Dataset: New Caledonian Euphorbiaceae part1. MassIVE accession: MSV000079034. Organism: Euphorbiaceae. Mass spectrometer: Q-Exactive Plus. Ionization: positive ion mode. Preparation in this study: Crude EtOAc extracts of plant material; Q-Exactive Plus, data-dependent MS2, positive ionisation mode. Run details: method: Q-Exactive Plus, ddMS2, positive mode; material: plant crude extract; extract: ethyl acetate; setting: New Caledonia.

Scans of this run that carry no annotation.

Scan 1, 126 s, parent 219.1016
(131.085,31)
(141.070,19)
(157.065,20)
(159.080,30)
(174.067,52)
(175.073,17)
(189.091,100)
(190.094,25)
(201.091,40)
(219.101,38)

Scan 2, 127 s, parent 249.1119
(129.070,21)
(131.086,32)
(157.065,16)
(159.080,76)
(161.096,23)
(187.075,51)
(189.091,29)
(204.078,37)
(231.102,22)
(249.112,100)

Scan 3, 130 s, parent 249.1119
(129.070,21)
(131.085,28)
(159.080,71)
(161.096,24)
(171.080,18)
(187.075,56)
(189.091,32)
(204.078,31)
(231.101,22)
(249.112,100)

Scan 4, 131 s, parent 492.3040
(99.053,1)
(114.091,1)
(137.060,1)
(173.814,1)
(285.184,1)
(361.208,1)
(459.293,8)
(460.297,4)
(474.294,1)
(492.305,100)

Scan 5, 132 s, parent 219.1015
(129.070,14)
(131.085,27)
(141.070,17)
(157.065,19)
(159.080,27)
(169.064,15)
(174.067,46)
(189.091,100)
(201.091,39)
(219.101,44)

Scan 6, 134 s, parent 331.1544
(137.060,100)
(151.075,97)
(163.075,35)
(189.091,37)
(195.081,27)
(227.107,60)
(253.086,32)
(253.122,29)
(255.101,31)
(285.112,30)

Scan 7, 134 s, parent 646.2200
(81.034,4)
(85.029,3)
(97.029,4)
(109.029,3)
(127.039,5)
(137.060,12)
(151.075,5)
(153.018,100)
(154.022,10)
(171.029,7)

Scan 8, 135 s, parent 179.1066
(91.055,4)
(93.070,11)
(105.070,9)
(107.086,33)
(109.101,5)
(121.065,7)
(133.101,54)
(134.956,6)
(161.096,26)
(179.107,100)

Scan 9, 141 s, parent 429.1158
(114.091,20)
(115.095,1)
(162.029,7)
(209.163,2)
(228.161,2)
(289.069,8)
(290.069,2)
(344.801,1)
(399.103,2)
(429.115,100)

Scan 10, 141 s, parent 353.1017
(71.013,10)
(105.034,100)
(160.052,5)
(161.060,30)
(175.075,4)
(185.060,9)
(187.039,13)
(203.070,13)
(213.055,6)
(231.065,15)

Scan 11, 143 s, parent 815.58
(334.773,1)
(744.339,1)
(815.579,100)

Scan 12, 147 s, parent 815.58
(157.989,1)
(275.014,1)
(815.581,100)

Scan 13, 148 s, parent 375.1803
(114.092,7)
(133.065,5)
(151.075,8)
(161.060,7)
(167.070,11)
(175.075,4)
(177.091,100)
(178.094,5)
(193.086,42)
(195.102,9)

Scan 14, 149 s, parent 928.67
(927.662,98)
(928.665,100)

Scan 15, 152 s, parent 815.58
(608.855,1)
(620.792,1)
(797.484,1)
(815.580,100)

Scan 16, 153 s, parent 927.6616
(927.281,1)
(927.661,100)

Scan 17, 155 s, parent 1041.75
(1040.746,88)
(1041.748,100)

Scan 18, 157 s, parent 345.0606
(285.039,13)
(286.045,3)
(312.026,3)
(313.034,100)
(314.039,15)
(315.013,12)
(329.029,5)
(330.037,97)
(331.040,8)
(345.060,79)

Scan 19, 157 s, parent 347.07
(114.091,5)
(286.042,13)
(313.033,11)
(314.037,100)
(315.041,32)
(316.015,14)
(330.035,9)
(331.040,93)
(332.042,28)
(347.065,23)

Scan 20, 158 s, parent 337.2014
(121.065,30)
(187.112,25)
(189.127,38)
(201.127,28)
(241.158,24)
(271.169,45)
(283.169,25)
(289.179,36)
(301.180,47)
(319.190,100)

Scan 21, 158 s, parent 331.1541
(137.060,89)
(151.075,100)
(163.075,29)
(189.091,33)
(195.080,23)
(227.106,64)
(253.086,26)
(253.122,30)
(255.101,34)
(285.112,23)

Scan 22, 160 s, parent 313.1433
(91.055,10)
(119.049,15)
(129.070,10)
(137.059,51)
(151.075,100)
(157.065,13)
(174.067,9)
(189.091,58)
(221.095,11)
(253.122,15)

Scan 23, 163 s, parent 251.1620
(69.070,2)
(95.085,2)
(121.065,2)
(123.081,2)
(131.085,2)
(167.071,2)
(172.083,2)
(205.049,2)
(205.158,2)
(251.161,100)

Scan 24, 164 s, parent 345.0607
(114.092,17)
(285.040,11)
(312.027,3)
(313.035,98)
(314.039,16)
(315.014,14)
(329.031,5)
(330.037,100)
(331.040,8)
(345.061,76)

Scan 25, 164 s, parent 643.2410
(58.059,3)
(63.895,52)
(114.091,24)
(133.864,4)
(137.059,4)
(151.039,100)
(151.075,4)
(167.070,15)
(169.049,5)
(271.003,3)

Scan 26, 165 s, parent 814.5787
(64.267,12)
(78.339,1)
(85.040,1)
(96.774,2)
(109.296,1)
(125.441,1)
(178.392,1)
(227.176,1)
(814.577,100)

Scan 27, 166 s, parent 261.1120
(131.085,8)
(141.069,11)
(159.080,12)
(169.065,10)
(174.067,8)
(186.067,13)
(189.091,42)
(201.091,100)
(202.094,8)
(219.101,63)

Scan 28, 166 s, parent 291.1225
(159.080,23)
(170.072,17)
(171.080,14)
(187.075,27)
(189.091,13)
(199.075,10)
(216.078,28)
(231.101,73)
(249.112,100)
(291.122,37)

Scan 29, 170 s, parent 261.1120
(141.070,8)
(159.080,10)
(169.064,11)
(174.067,8)
(186.067,12)
(189.091,44)
(201.091,100)
(202.094,7)
(219.101,60)
(261.109,9)

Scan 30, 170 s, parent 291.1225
(114.091,15)
(123.044,21)
(159.080,22)
(170.072,18)
(187.075,27)
(198.067,13)
(216.078,20)
(231.101,76)
(249.112,100)
(291.124,35)

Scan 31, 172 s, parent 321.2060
(107.086,11)
(119.086,14)
(135.080,100)
(153.091,12)
(173.132,11)
(201.127,22)
(243.173,11)
(273.185,11)
(285.184,11)
(303.196,12)

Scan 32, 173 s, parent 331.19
(114.091,26)
(137.059,6)
(151.075,6)
(175.075,5)
(203.106,7)
(271.023,14)
(299.018,100)
(300.022,14)
(316.020,54)
(317.023,6)

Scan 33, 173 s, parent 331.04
(114.091,4)
(271.023,14)
(299.018,100)
(300.023,9)
(315.013,7)
(316.021,49)
(317.024,3)
(331.044,53)

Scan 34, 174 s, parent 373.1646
(114.091,100)
(137.059,70)
(151.075,38)
(157.064,15)
(189.091,34)
(221.059,14)
(253.085,17)
(253.121,32)
(267.101,14)
(285.112,16)

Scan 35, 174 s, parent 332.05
(114.092,3)
(253.013,3)
(271.023,17)
(272.027,5)
(299.018,100)
(300.022,37)
(301.027,3)
(316.021,51)
(317.024,17)
(332.048,19)

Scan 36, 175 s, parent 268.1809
(74.097,100)
(81.070,2)
(175.123,12)
(195.092,49)
(196.095,3)
(268.181,15)

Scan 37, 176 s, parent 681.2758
(81.034,2)
(85.029,3)
(109.028,3)
(109.101,3)
(114.091,11)
(127.039,9)
(153.018,100)
(154.021,4)
(171.028,16)
(297.060,3)

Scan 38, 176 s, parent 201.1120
(55.055,60)
(59.050,3)
(83.050,21)
(101.060,79)
(111.044,100)
(112.047,3)
(129.054,51)
(147.065,10)
(155.974,3)
(201.112,29)

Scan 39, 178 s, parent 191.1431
(107.086,23)
(109.065,22)
(109.101,99)
(121.101,23)
(131.085,45)
(133.101,25)
(135.080,84)
(149.096,20)
(173.132,53)
(191.143,100)

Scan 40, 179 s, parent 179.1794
(57.070,12)
(67.055,19)
(81.070,45)
(95.086,81)
(109.101,100)
(123.117,72)
(134.956,13)
(137.132,18)
(147.044,11)
(179.179,24)

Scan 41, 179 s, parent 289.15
(92.050,3)
(94.065,11)
(195.091,100)
(196.095,20)
(289.152,19)

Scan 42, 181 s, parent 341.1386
(114.092,25)
(137.060,7)
(209.165,4)
(252.078,4)
(265.085,55)
(266.092,7)
(291.100,2)
(309.111,100)
(310.115,11)

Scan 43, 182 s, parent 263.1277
(128.062,4)
(143.085,34)
(171.080,48)
(175.075,100)
(176.078,6)
(177.091,16)
(203.106,17)

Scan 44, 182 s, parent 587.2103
(57.062,8)
(114.091,17)
(228.159,14)
(320.062,10)
(587.208,100)

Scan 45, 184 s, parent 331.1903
(121.101,29)
(131.085,50)
(175.075,89)
(203.106,100)
(239.180,19)
(267.173,21)
(285.149,24)
(285.185,34)
(313.177,30)
(331.189,22)

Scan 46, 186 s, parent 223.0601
(62.019,22)
(135.044,22)
(155.974,19)
(163.039,30)
(175.039,61)
(177.054,100)
(180.041,82)
(205.049,79)
(208.036,61)
(223.060,56)

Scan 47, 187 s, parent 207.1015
(105.070,3)
(115.964,4)
(149.096,4)
(161.096,34)
(174.985,3)
(179.069,4)
(184.969,7)
(189.091,100)
(190.095,8)
(207.101,18)

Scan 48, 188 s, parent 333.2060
(69.034,39)
(81.070,33)
(107.086,35)
(125.096,100)
(145.101,59)
(185.133,46)
(189.091,39)
(231.138,37)
(259.133,32)
(269.189,34)

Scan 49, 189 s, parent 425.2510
(100.022,2)
(114.092,15)
(121.028,3)
(241.261,2)
(382.726,2)
(425.250,100)

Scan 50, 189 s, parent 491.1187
(71.050,6)
(85.029,7)
(313.034,21)
(314.040,7)
(330.036,21)
(331.040,2)
(345.060,100)
(346.063,11)

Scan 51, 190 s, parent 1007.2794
(133.026,66)
(179.031,66)
(273.073,85)
(335.073,51)
(446.117,52)
(463.120,65)
(550.144,44)
(557.164,100)
(567.147,59)
(661.187,97)

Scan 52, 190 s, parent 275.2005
(67.055,37)
(81.070,76)
(91.055,41)
(93.070,45)
(105.070,76)
(119.086,81)
(133.101,100)
(145.101,40)
(147.116,55)
(275.200,96)

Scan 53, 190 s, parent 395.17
(57.070,2)
(96.081,3)
(98.097,100)
(99.100,2)
(182.154,16)
(311.117,54)
(312.120,4)

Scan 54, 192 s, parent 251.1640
(85.065,18)
(147.116,16)
(151.075,28)
(159.117,11)
(175.112,24)
(177.091,14)
(187.148,41)
(215.143,36)
(233.153,100)
(251.164,87)

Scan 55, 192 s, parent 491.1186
(71.050,5)
(85.029,7)
(114.091,5)
(313.034,19)
(314.041,6)
(330.036,21)
(345.060,100)
(346.063,12)

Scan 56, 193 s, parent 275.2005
(67.055,47)
(81.070,79)
(91.054,60)
(93.070,55)
(95.086,47)
(105.070,97)
(119.086,81)
(133.101,100)
(147.117,65)
(275.200,94)

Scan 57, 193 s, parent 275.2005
(81.070,69)
(91.055,44)
(93.070,45)
(95.086,46)
(105.070,73)
(107.086,43)
(119.086,76)
(133.101,89)
(147.117,64)
(275.200,100)

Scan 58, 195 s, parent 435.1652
(114.091,13)
(121.065,16)
(149.060,11)
(154.062,24)
(177.054,12)
(179.070,22)
(181.050,35)
(181.086,100)
(209.081,32)
(210.088,82)

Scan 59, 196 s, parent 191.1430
(71.050,44)
(105.070,32)
(107.086,92)
(109.101,86)
(121.101,79)
(131.085,52)
(133.101,66)
(147.117,46)
(173.132,68)
(191.143,100)

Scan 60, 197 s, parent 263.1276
(128.062,4)
(143.085,34)
(144.089,2)
(171.080,53)
(172.084,4)
(175.075,100)
(176.078,6)
(177.091,15)
(188.083,3)
(203.106,20)

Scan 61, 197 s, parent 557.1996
(107.855,3)
(114.091,18)
(228.158,3)
(259.834,3)
(356.266,3)
(407.146,6)
(425.155,13)
(493.092,3)
(557.198,100)

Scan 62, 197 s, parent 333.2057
(125.096,20)
(147.080,29)
(149.096,35)
(201.127,21)
(213.127,22)
(231.137,28)
(269.155,25)
(297.186,28)
(315.195,100)
(333.205,78)

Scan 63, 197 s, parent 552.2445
(137.060,50)
(151.075,27)
(163.075,100)
(171.080,68)
(175.075,80)
(177.090,30)
(189.090,40)
(203.107,53)
(285.112,27)
(313.143,31)

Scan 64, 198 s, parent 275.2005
(81.070,48)
(91.055,38)
(95.086,32)
(105.070,71)
(107.086,35)
(119.086,68)
(133.101,95)
(145.101,35)
(147.117,64)
(275.200,100)

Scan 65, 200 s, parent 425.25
(57.328,2)
(64.198,15)
(64.201,7)
(79.228,2)
(96.774,3)
(114.092,9)
(158.334,2)
(165.091,2)
(425.251,100)

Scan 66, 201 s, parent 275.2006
(81.070,44)
(91.055,43)
(93.070,31)
(95.086,33)
(105.070,73)
(107.086,40)
(119.086,64)
(133.101,100)
(147.117,52)
(275.200,75)

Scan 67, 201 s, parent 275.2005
(81.070,45)
(91.055,40)
(93.070,34)
(95.086,35)
(105.070,73)
(107.086,35)
(119.086,77)
(133.101,100)
(147.117,69)
(275.200,95)

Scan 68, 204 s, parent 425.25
(114.091,11)
(159.209,2)
(165.090,2)
(184.030,2)
(275.985,2)
(425.251,100)

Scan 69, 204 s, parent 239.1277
(93.070,16)
(107.086,44)
(121.065,13)
(133.101,55)
(135.116,30)
(161.096,41)
(179.106,100)
(183.117,6)
(197.116,7)
(221.117,17)

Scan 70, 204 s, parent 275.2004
(81.070,55)
(91.055,43)
(93.070,38)
(95.086,38)
(105.070,79)
(107.086,31)
(119.086,81)
(133.101,86)
(147.117,77)
(275.200,100)

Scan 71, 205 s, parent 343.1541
(137.060,17)
(161.059,100)
(163.075,18)
(175.075,45)
(261.090,20)
(265.085,54)
(278.094,17)
(293.117,41)
(297.112,19)
(311.127,66)

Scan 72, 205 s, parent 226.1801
(55.055,29)
(81.070,70)
(83.086,76)
(95.086,62)
(97.101,48)
(107.086,47)
(121.101,43)
(163.148,66)
(180.174,100)
(226.180,30)

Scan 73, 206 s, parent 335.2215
(95.086,100)
(107.086,50)
(125.096,37)
(133.101,49)
(151.075,55)
(205.122,49)
(253.194,71)
(271.204,44)
(299.200,71)
(335.219,42)

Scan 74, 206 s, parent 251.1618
(81.070,10)
(93.070,9)
(95.086,8)
(123.080,8)
(186.136,10)
(187.147,7)
(204.928,9)
(232.140,8)
(233.150,7)
(251.161,100)

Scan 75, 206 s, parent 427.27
(61.051,3)
(104.859,3)
(114.092,14)
(121.028,7)
(427.267,100)

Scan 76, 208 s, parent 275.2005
(67.055,35)
(81.070,55)
(91.055,38)
(95.086,35)
(105.070,76)
(119.085,79)
(133.101,98)
(147.117,87)
(159.116,39)
(275.200,100)

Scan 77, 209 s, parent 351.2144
(67.055,6)
(69.070,6)
(81.070,11)
(93.070,9)
(95.086,7)
(105.070,7)
(107.086,7)
(109.101,8)
(119.085,8)
(351.214,100)

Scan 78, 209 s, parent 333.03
(191.070,63)
(205.049,21)
(220.072,13)
(221.080,9)
(225.031,11)
(251.047,9)
(279.041,6)
(287.023,10)
(315.017,15)
(333.028,100)

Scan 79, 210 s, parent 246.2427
(57.070,4)
(70.065,3)
(88.076,13)
(102.092,4)
(106.086,11)
(145.101,1)
(157.102,1)
(223.918,1)
(228.232,9)
(246.242,100)

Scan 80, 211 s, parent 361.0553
(312.026,5)
(315.015,3)
(315.048,33)
(328.020,3)
(330.036,23)
(331.006,4)
(343.043,5)
(346.032,71)
(347.035,4)
(361.055,100)

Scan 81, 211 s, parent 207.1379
(97.065,30)
(109.065,100)
(111.080,83)
(115.964,30)
(147.116,44)
(149.096,29)
(151.075,51)
(165.127,33)
(189.127,47)
(207.137,54)

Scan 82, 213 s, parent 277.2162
(67.055,53)
(69.070,36)
(79.055,48)
(81.070,67)
(93.070,100)
(95.086,57)
(107.086,62)
(121.101,44)
(135.116,51)
(277.216,46)

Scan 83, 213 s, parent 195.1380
(67.055,53)
(79.055,27)
(81.070,100)
(91.055,28)
(93.070,69)
(95.086,46)
(107.086,41)
(133.101,42)
(135.117,60)
(149.132,28)

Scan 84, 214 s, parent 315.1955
(153.018,12)
(157.101,4)
(171.117,47)
(185.132,19)
(195.117,7)
(213.127,42)
(253.158,7)
(255.174,9)
(297.184,100)
(298.187,11)

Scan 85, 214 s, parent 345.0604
(285.039,12)
(301.034,3)
(312.026,3)
(313.034,100)
(314.039,14)
(315.013,11)
(329.029,6)
(330.036,91)
(331.040,8)
(345.060,72)

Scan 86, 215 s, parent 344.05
(269.008,3)
(285.039,11)
(286.010,5)
(301.034,8)
(313.034,100)
(314.042,6)
(315.013,12)
(329.029,13)
(330.037,92)
(344.052,6)

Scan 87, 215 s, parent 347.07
(286.042,14)
(313.033,12)
(314.037,100)
(315.041,34)
(316.016,14)
(317.018,4)
(330.035,10)
(331.040,93)
(332.042,29)
(347.066,23)

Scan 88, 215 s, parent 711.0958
(52.997,4)
(123.042,4)
(245.047,7)
(266.246,4)
(267.066,6)
(313.033,22)
(330.036,20)
(344.052,16)
(345.059,100)
(346.063,24)

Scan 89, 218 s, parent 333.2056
(107.086,17)
(121.101,18)
(123.080,17)
(145.101,16)
(151.075,100)
(159.117,14)
(171.117,12)
(245.190,33)
(315.194,13)
(333.203,23)

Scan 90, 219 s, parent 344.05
(269.007,4)
(285.039,11)
(286.010,6)
(301.034,9)
(313.034,100)
(314.041,6)
(315.013,11)
(329.029,14)
(330.037,93)
(344.052,7)

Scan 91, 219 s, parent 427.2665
(81.070,1)
(111.876,1)
(282.827,1)
(336.159,1)
(338.375,1)
(427.267,100)

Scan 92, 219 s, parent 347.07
(286.042,13)
(313.033,11)
(314.037,100)
(315.041,32)
(316.015,13)
(317.019,4)
(330.034,10)
(331.040,90)
(332.042,27)
(347.066,23)

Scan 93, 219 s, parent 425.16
(54.949,17)
(114.091,29)
(225.872,17)
(289.030,19)
(313.162,18)
(425.156,100)

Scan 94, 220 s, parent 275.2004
(81.070,56)
(91.055,43)
(93.070,34)
(95.086,35)
(105.070,78)
(119.086,71)
(133.101,100)
(145.101,33)
(147.117,54)
(275.200,83)

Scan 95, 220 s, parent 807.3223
(107.086,4)
(137.060,45)
(269.190,2)
(281.044,25)
(282.051,4)
(287.091,3)
(295.061,4)
(301.070,25)
(313.070,100)
(314.074,9)

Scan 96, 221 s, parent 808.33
(107.086,6)
(137.060,53)
(138.063,5)
(281.044,28)
(282.048,9)
(295.060,5)
(301.070,25)
(302.074,6)
(313.070,100)
(314.074,27)

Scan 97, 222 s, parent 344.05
(269.008,6)
(285.039,12)
(286.011,9)
(301.034,12)
(313.034,100)
(314.042,6)
(315.013,12)
(329.029,18)
(330.037,94)
(344.052,10)

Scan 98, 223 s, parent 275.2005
(81.070,49)
(91.055,49)
(93.070,36)
(95.086,40)
(105.070,86)
(107.086,41)
(119.086,83)
(133.101,87)
(147.117,79)
(275.200,100)

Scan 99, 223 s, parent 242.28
(142.159,14)
(143.162,1)
(184.206,3)
(186.221,8)
(187.225,1)
(208.884,4)
(226.895,1)
(231.899,1)
(236.878,2)
(242.284,100)

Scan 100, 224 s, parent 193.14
(72.045,4)
(100.076,7)
(119.049,100)
(120.052,15)
(193.141,12)
